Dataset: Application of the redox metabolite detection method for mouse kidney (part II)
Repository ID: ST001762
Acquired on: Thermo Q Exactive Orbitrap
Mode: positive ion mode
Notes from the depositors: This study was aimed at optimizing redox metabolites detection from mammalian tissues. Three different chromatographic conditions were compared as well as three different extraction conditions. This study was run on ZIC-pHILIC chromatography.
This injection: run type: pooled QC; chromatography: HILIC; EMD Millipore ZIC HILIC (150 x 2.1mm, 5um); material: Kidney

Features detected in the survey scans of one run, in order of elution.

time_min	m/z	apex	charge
15.74	242.879	3.1e4	-
15.74	224.186	3.1e4	-
15.74	193.159	2.9e4	-
15.74	304.899	2.9e4	-
15.77	126.066	3.4e4	-
15.77	201.160	3.3e4	-
15.79	222.112	3.4e4	-
15.79	218.936	3.1e4	-
15.87	140.107	3.6e4	-
15.89	327.078	3.0e4	-
15.92	112.076	3.2e4	-
15.92	116.002	3.1e4	-
15.94	145.170	4.3e4	-
15.94	175.112	3.4e4	-
15.97	204.123	3.2e4	-
15.99	137.096	3.2e4	-
16.02	551.218	2.9e4	-
16.04	340.248	4.5e4	-
16.04	405.300	3.9e4	-
16.04	234.149	3.0e4	-
16.07	126.091	3.2e4	-
16.09	151.075	3.4e4	-
16.12	359.922	3.1e4	-
16.12	184.133	3.0e4	-
16.14	294.206	3.7e4	-
16.14	326.147	3.6e4	-
16.17	117.960	3.8e4	-
16.17	180.940	3.2e4	-
16.24	156.150	3.9e4	-
16.24	164.136	3.3e4	-
16.24	379.875	3.0e4	-
16.29	210.170	2.9e4	-
16.29	136.076	2.9e4	-
16.34	125.107	3.8e4	-
16.34	262.165	3.6e4	-
16.34	155.070	3.4e4	-
16.34	225.148	3.3e4	-
16.34	220.925	3.0e4	-
16.37	229.216	3.8e4	-
16.37	312.900	3.0e4	-
